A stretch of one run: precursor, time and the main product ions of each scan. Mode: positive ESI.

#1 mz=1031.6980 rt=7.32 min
{104.1076, 17}|{184.0732, 6}|{487.2789, 6}|{488.2887, 3}|{524.3679, 100}|{525.3727, 28}|{526.3710, 6}|{546.3507, 66}|{547.3535, 24}|{548.3657, 5}|{550.3795, 2}

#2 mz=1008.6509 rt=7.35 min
{104.1083, 5}|{184.0714, 5}|{487.2757, 3}|{506.3596, 2}|{524.2825, 2}|{524.3671, 100}|{525.3734, 34}|{526.3732, 6}|{529.2206, 2}|{546.3520, 17}|{547.3479, 5}|{572.3704, 3}

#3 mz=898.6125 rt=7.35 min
{104.1082, 14}|{105.1122, 3}|{313.2741, 2}|{487.2783, 20}|{488.2886, 6}|{546.3510, 100}|{547.3542, 28}|{548.3538, 4}

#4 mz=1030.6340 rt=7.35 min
{104.1085, 10}|{184.0778, 4}|{487.2778, 5}|{488.3047, 5}|{524.3661, 51}|{525.3708, 16}|{526.3775, 7}|{546.2726, 4}|{546.3527, 100}|{547.3560, 21}|{548.3691, 4}|{550.3812, 14}|{551.3870, 9}|{572.3643, 6}

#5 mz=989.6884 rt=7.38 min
{104.1072, 5}|{184.0735, 11}|{313.2741, 3}|{466.3257, 9}|{506.3585, 4}|{524.3679, 100}|{525.3702, 23}|{526.3793, 3}|{546.3555, 2}|{572.3636, 3}

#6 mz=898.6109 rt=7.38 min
{104.1086, 22}|{487.2805, 13}|{488.2791, 6}|{546.3499, 100}|{547.3537, 24}|{548.3529, 6}|{573.3527, 2}

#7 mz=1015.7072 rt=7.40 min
{104.1064, 15}|{184.0706, 11}|{466.3197, 5}|{529.2495, 8}|{531.2618, 5}|{546.3497, 29}|{547.3409, 14}|{548.3014, 5}|{548.3513, 5}|{550.3861, 100}|{551.3873, 25}|{552.3922, 8}|{572.3843, 5}|{573.3593, 5}

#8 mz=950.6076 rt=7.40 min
{104.1053, 4}|{294.3128, 7}|{312.3203, 6}|{313.2714, 5}|{423.2834, 5}|{445.2693, 7}|{448.3181, 7}|{466.3264, 100}|{467.3292, 24}|{468.3356, 10}|{482.3186, 6}|{488.3092, 16}|{546.3610, 8}|{572.3541, 9}

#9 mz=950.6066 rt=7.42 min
{101.0762, 7}|{155.0093, 15}|{312.3230, 9}|{313.2777, 8}|{341.3056, 9}|{423.2908, 10}|{448.3207, 16}|{466.3271, 100}|{467.3356, 28}|{524.3596, 11}|{546.3581, 11}|{572.2935, 6}|{572.3713, 20}|{573.3735, 7}

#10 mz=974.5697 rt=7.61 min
{106.0466, 8}|{260.0501, 6}|{339.2883, 9}|{341.3022, 100}|{342.3085, 26}|{351.2473, 13}|{354.3012, 10}|{421.2654, 15}|{508.3002, 17}|{509.2942, 12}|{524.3676, 11}|{525.3662, 6}|{526.3130, 57}|{527.3113, 9}

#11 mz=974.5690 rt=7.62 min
{106.0514, 21}|{242.0406, 7}|{260.0496, 15}|{339.2897, 7}|{341.3038, 100}|{342.3094, 30}|{354.2968, 14}|{421.2663, 25}|{422.2686, 10}|{508.3040, 20}|{524.3618, 7}|{526.3123, 50}|{527.3148, 17}|{548.2819, 7}

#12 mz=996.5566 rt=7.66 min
{207.9923, 6}|{341.3033, 14}|{352.2512, 5}|{421.2803, 7}|{461.2508, 8}|{471.2364, 5}|{472.2530, 6}|{526.3168, 10}|{548.2980, 100}|{549.2921, 36}|{550.2915, 11}|{592.2618, 6}|{609.2010, 5}|{670.2178, 7}

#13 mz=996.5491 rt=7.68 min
{106.0515, 6}|{341.3066, 8}|{351.2517, 5}|{461.2620, 10}|{471.2336, 18}|{472.2500, 7}|{526.3038, 7}|{546.3724, 6}|{548.2922, 100}|{549.2928, 23}|{550.3021, 7}|{556.2855, 6}|{608.1886, 13}|{670.1970, 8}

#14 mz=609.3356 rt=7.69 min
{113.0588, 2}|{140.0683, 2}|{170.0853, 2}|{181.0519, 2}|{184.0734, 5}|{207.9564, 2}|{226.9413, 2}|{263.1169, 2}|{263.1591, 2}|{283.1133, 5}|{337.1649, 2}|{351.2439, 2}|{373.2015, 3}|{609.3358, 100}

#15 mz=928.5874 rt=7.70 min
{106.0545, 9}|{155.0093, 5}|{173.0253, 4}|{242.0389, 7}|{260.0552, 6}|{341.3031, 100}|{342.3099, 28}|{354.2914, 8}|{421.2668, 29}|{422.2704, 7}|{508.3009, 15}|{509.2972, 7}|{526.3185, 44}|{527.3121, 19}

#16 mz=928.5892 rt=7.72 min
{106.0513, 13}|{155.0098, 15}|{260.0530, 15}|{341.3036, 100}|{342.3067, 22}|{354.2979, 10}|{355.3112, 6}|{421.2662, 38}|{422.2775, 11}|{508.2982, 11}|{508.3335, 6}|{509.2960, 10}|{526.3145, 50}|{527.3082, 13}

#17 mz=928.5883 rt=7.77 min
{106.0515, 15}|{155.0127, 7}|{260.0549, 8}|{341.3027, 100}|{342.3064, 29}|{354.2984, 5}|{421.2683, 30}|{461.2633, 6}|{508.3020, 22}|{526.3107, 53}|{527.3152, 15}|{548.2956, 19}|{549.2972, 7}|{570.2829, 7}

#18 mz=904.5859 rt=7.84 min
{106.0513, 15}|{155.0084, 8}|{260.0499, 8}|{341.3026, 100}|{342.3051, 19}|{343.3114, 7}|{354.3010, 9}|{421.2695, 38}|{422.2714, 8}|{508.3013, 24}|{526.3107, 51}|{527.3198, 12}|{548.2949, 26}|{549.3037, 9}

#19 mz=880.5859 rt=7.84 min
{88.0396, 8}|{106.0512, 14}|{155.0100, 12}|{173.0215, 6}|{260.0510, 11}|{341.3029, 100}|{342.3082, 24}|{354.2980, 8}|{421.2692, 31}|{422.2737, 15}|{508.3027, 22}|{509.3052, 5}|{526.3123, 32}|{527.3255, 7}

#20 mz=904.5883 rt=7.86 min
{106.0516, 14}|{155.0056, 9}|{260.0499, 8}|{341.3015, 100}|{342.3062, 20}|{354.2953, 8}|{421.2693, 29}|{461.2632, 21}|{508.2937, 22}|{526.3112, 64}|{527.3139, 17}|{548.2936, 98}|{549.2985, 37}|{550.2987, 9}

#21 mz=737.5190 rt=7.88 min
{245.2248, 18}|{263.2354, 49}|{264.2378, 9}|{337.2708, 18}|{377.2639, 52}|{378.2672, 100}|{379.2706, 74}|{380.2724, 21}|{383.2444, 9}|{383.7441, 8}|{409.1865, 6}|{411.2003, 41}|{412.2054, 10}|{413.1995, 15}

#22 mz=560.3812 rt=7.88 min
{231.0143, 15}|{245.2244, 40}|{246.2299, 13}|{257.0281, 11}|{263.2343, 100}|{264.2430, 13}|{299.0799, 15}|{301.0704, 14}|{337.2694, 20}|{339.1873, 12}|{383.7466, 13}|{411.1982, 64}|{412.2015, 12}|{413.2008, 22}

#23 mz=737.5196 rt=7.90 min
{245.2238, 20}|{263.2351, 73}|{264.2402, 11}|{313.0943, 7}|{337.2723, 32}|{377.2634, 50}|{378.2690, 100}|{379.2702, 67}|{380.2682, 23}|{383.2443, 8}|{384.2439, 7}|{411.2014, 58}|{412.2035, 11}|{413.2007, 17}

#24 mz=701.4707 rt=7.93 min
{123.0443, 3}|{149.0596, 3}|{184.0720, 37}|{185.0782, 3}|{186.0798, 3}|{263.2312, 3}|{345.1862, 3}|{347.1936, 100}|{348.1960, 14}|{348.2845, 21}|{349.1925, 4}|{349.2871, 9}|{377.2675, 17}|{378.2737, 3}

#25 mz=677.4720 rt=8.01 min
{117.0521, 5}|{165.1258, 6}|{179.1092, 5}|{184.0726, 31}|{212.9885, 5}|{268.0804, 5}|{321.2425, 8}|{323.1379, 7}|{323.1931, 100}|{324.1991, 16}|{335.2462, 5}|{336.1537, 7}|{360.2537, 6}|{377.2625, 10}

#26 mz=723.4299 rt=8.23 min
{169.0294, 6}|{184.0750, 16}|{200.9713, 4}|{300.1972, 4}|{353.2724, 4}|{373.2095, 92}|{374.2150, 18}|{391.2846, 23}|{392.2841, 14}|{394.2901, 100}|{395.1506, 6}|{395.2949, 16}|{664.4642, 4}|{723.4280, 6}

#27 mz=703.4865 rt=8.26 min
{184.0728, 100}|{185.0725, 5}|{186.0769, 4}|{241.0252, 3}|{247.2450, 2}|{313.2691, 5}|{339.2879, 3}|{373.2091, 86}|{374.2129, 19}|{375.2022, 3}|{377.2619, 4}|{379.2784, 3}|{413.2206, 5}|{415.1958, 3}

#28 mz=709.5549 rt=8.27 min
{353.2638, 100}|{354.2688, 19}|{355.2731, 2}|{379.2799, 74}|{380.2837, 15}

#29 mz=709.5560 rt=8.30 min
{349.2100, 2}|{353.2651, 100}|{354.2678, 19}|{379.2804, 71}|{380.2824, 19}|{381.2861, 3}

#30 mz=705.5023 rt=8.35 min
{103.0722, 3}|{184.0711, 41}|{185.0788, 9}|{237.1422, 3}|{267.1222, 3}|{349.1423, 3}|{349.2093, 100}|{350.2145, 26}|{351.1780, 3}|{351.2162, 4}|{353.1525, 3}|{353.2657, 45}|{379.2803, 96}|{703.5051, 3}

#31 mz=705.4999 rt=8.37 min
{124.9975, 4}|{184.0728, 33}|{227.0346, 2}|{349.2079, 100}|{349.2697, 4}|{350.2131, 22}|{350.2740, 4}|{351.2163, 6}|{352.1465, 2}|{353.2629, 37}|{354.2748, 3}|{376.2789, 2}|{379.2303, 4}|{379.2797, 75}

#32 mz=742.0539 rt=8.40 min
{184.0717, 12}|{265.2505, 21}|{339.2921, 6}|{340.2903, 6}|{357.2982, 11}|{379.2795, 60}|{380.2818, 100}|{381.2847, 100}|{382.2887, 65}|{383.2864, 9}|{385.2678, 24}|{386.2664, 9}|{413.2179, 26}|{415.2144, 9}

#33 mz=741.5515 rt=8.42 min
{265.2501, 3}|{379.2800, 62}|{380.2830, 100}|{381.2855, 75}|{382.2870, 18}|{383.2899, 4}|{385.2654, 7}|{386.2692, 2}|{413.2155, 5}|{415.2149, 2}

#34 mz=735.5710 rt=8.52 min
{184.0721, 100}|{185.0758, 7}|{379.2794, 46}|{380.2810, 10}

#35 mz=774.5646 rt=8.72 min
{100.1105, 11}|{107.0849, 6}|{181.0805, 5}|{184.0717, 100}|{185.0732, 8}|{186.0820, 7}|{191.1261, 10}|{227.0082, 5}|{270.2372, 13}|{341.1472, 7}|{628.5149, 9}|{629.5190, 5}|{772.5667, 8}|{774.5666, 6}

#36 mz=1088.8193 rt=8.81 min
{86.0986, 4}|{97.0659, 3}|{697.4589, 6}|{756.4598, 3}|{756.5529, 100}|{757.5515, 41}|{758.5534, 17}

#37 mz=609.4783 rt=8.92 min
{174.0217, 4}|{183.0564, 5}|{184.0701, 10}|{195.0948, 4}|{237.0992, 4}|{270.9819, 6}|{283.2656, 6}|{306.2111, 5}|{320.2335, 4}|{327.2251, 100}|{328.2235, 22}|{365.2257, 6}|{381.1714, 7}

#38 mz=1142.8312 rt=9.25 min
{85.0673, 6}|{184.0729, 100}|{310.1820, 6}|{315.0132, 5}|{379.2383, 6}|{501.3114, 6}|{734.5668, 75}|{735.4393, 6}|{735.5804, 33}|{736.5945, 6}|{756.5298, 15}|{756.5688, 9}|{757.5276, 6}|{850.5425, 6}

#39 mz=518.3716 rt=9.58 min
{98.0714, 4}|{129.0710, 4}|{135.0037, 10}|{249.0669, 12}|{305.1248, 30}|{306.1291, 8}|{361.1924, 100}|{362.1992, 18}|{363.1961, 9}|{417.2506, 47}|{418.2561, 15}|{453.2299, 10}|{473.3190, 16}|{474.3256, 6}

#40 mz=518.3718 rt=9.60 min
{135.0031, 4}|{249.0599, 5}|{305.1268, 42}|{306.1284, 7}|{361.1898, 100}|{362.1927, 27}|{363.1923, 5}|{417.2487, 24}|{418.2573, 6}|{419.2514, 5}|{421.2047, 4}|{453.2342, 3}|{473.3121, 5}|{474.3225, 3}

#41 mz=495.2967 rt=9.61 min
{90.9802, 5}|{102.0872, 4}|{132.9930, 6}|{149.0216, 5}|{158.9636, 5}|{184.0733, 12}|{195.1029, 4}|{226.9599, 7}|{245.8411, 5}|{251.1292, 6}|{255.0999, 5}|{265.1362, 5}|{267.0851, 4}|{495.2926, 100}

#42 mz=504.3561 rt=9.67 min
{127.0605, 5}|{135.0036, 5}|{184.8827, 8}|{217.0047, 5}|{235.0480, 39}|{236.0512, 6}|{252.8716, 7}|{291.1103, 100}|{292.1143, 21}|{347.1719, 83}|{348.1786, 25}|{365.1873, 6}|{403.2433, 6}|{459.3030, 7}

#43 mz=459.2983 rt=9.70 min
{123.0397, 4}|{147.0927, 3}|{147.1199, 3}|{159.0206, 3}|{184.8859, 3}|{235.0490, 100}|{236.0548, 16}|{277.0856, 3}|{291.1123, 70}|{292.1156, 16}|{293.1144, 3}|{347.1700, 28}|{348.1748, 9}|{365.2998, 3}

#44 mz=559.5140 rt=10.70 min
{181.0845, 16}|{197.1207, 6}|{215.1009, 6}|{219.0541, 6}|{226.9503, 12}|{263.1299, 6}|{291.0342, 7}|{311.1799, 6}|{321.1313, 7}|{334.8783, 7}|{351.0966, 6}|{503.3670, 6}|{557.4835, 7}|{559.5114, 100}

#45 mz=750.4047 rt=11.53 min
{139.1122, 5}|{176.1300, 5}|{193.1367, 5}|{197.1270, 4}|{221.1477, 4}|{239.1795, 4}|{299.2426, 4}|{393.3670, 4}|{617.6639, 6}|{709.5749, 100}|{710.4700, 5}|{710.5782, 45}|{711.5703, 53}|{712.5810, 19}

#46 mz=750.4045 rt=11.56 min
{138.0958, 2}|{227.0079, 3}|{237.1712, 3}|{351.2760, 2}|{617.6715, 3}|{618.6807, 2}|{709.5692, 100}|{710.5097, 4}|{710.5746, 49}|{711.5699, 49}|{712.5862, 12}|{713.5991, 3}

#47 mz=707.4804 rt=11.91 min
{90.9953, 4}|{180.0055, 4}|{295.2238, 5}|{325.2216, 4}|{337.3441, 6}|{495.3534, 5}|{551.4436, 13}|{552.4402, 5}|{607.5172, 19}|{639.6280, 100}|{640.6351, 26}|{641.6330, 12}|{663.5880, 8}|{705.6740, 4}

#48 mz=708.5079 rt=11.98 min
{335.2130, 11}|{439.2854, 16}|{495.3578, 61}|{496.3658, 17}|{551.4344, 73}|{552.4420, 19}|{607.5111, 100}|{608.5100, 48}|{609.5244, 13}|{639.6239, 30}|{640.6168, 14}|{663.5884, 41}|{664.5876, 30}|{665.5883, 13}

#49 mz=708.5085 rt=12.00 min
{439.2885, 9}|{495.3599, 68}|{496.3643, 22}|{551.4343, 100}|{552.3826, 5}|{552.4358, 39}|{553.4426, 8}|{607.5060, 75}|{608.5040, 34}|{639.6146, 9}|{640.6207, 7}|{663.5772, 43}|{664.5830, 14}|{665.5921, 8}

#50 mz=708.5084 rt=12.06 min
{439.2846, 6}|{495.3562, 56}|{496.3581, 16}|{497.3654, 5}|{551.4269, 93}|{552.4327, 40}|{553.4388, 9}|{607.5019, 100}|{608.5064, 40}|{609.5079, 8}|{663.5728, 83}|{664.5793, 38}|{665.5847, 7}

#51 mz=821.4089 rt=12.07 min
{105.0155, 6}|{109.0803, 6}|{140.0700, 7}|{153.1611, 6}|{163.0252, 7}|{199.1311, 6}|{251.1699, 11}|{254.1484, 6}|{465.3489, 6}|{685.4855, 9}|{685.5585, 100}|{686.5646, 58}|{687.5791, 18}|{756.7002, 8}

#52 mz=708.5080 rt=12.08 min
{439.2809, 8}|{495.3534, 67}|{496.3565, 22}|{497.3602, 3}|{551.4257, 100}|{552.4288, 35}|{553.4364, 6}|{607.4988, 91}|{608.5013, 32}|{609.5077, 8}|{663.5713, 57}|{664.5774, 30}|{665.5771, 6}

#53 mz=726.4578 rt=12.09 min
{685.5576, 100}|{686.5607, 47}|{687.5637, 13}

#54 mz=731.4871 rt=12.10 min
{123.0614, 6}|{180.1379, 8}|{184.1070, 9}|{351.1168, 6}|{367.2772, 6}|{483.3467, 6}|{665.7007, 5}|{686.4353, 7}|{686.5590, 78}|{687.5621, 100}|{688.5658, 39}|{689.5635, 7}|{722.5029, 6}|{728.5892, 5}

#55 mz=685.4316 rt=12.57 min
{135.1166, 22}|{191.1227, 36}|{193.1022, 23}|{195.1112, 28}|{237.1247, 30}|{239.1503, 22}|{311.1705, 29}|{323.1783, 24}|{343.2622, 23}|{379.3238, 22}|{446.1659, 26}|{615.5554, 100}|{616.5645, 43}|{616.6351, 27}

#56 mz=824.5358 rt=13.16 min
{99.0463, 7}|{146.9848, 24}|{184.0755, 6}|{191.0674, 6}|{200.9258, 6}|{573.4832, 12}|{574.4813, 8}|{697.4797, 32}|{698.4828, 13}|{699.4935, 6}|{756.5482, 100}|{757.4444, 7}|{757.5582, 32}|{758.5596, 9}

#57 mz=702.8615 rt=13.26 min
{158.9626, 14}|{200.9562, 3}|{226.9497, 100}|{227.9527, 2}|{294.9345, 4}|{362.9249, 15}|{430.9104, 5}|{497.2532, 4}|{498.9047, 3}

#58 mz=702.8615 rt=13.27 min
{158.9639, 17}|{200.9444, 2}|{226.9500, 100}|{227.9534, 5}|{294.9395, 5}|{362.9249, 24}|{363.9325, 2}|{430.9120, 6}|{497.2578, 3}|{498.9162, 2}

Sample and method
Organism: Mus musculus
Mass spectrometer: maXis 4G
Treatment: vehicle
Extract: methanol-water (7:3)
Material: duodenum
Title: Bile acids gavage experiment
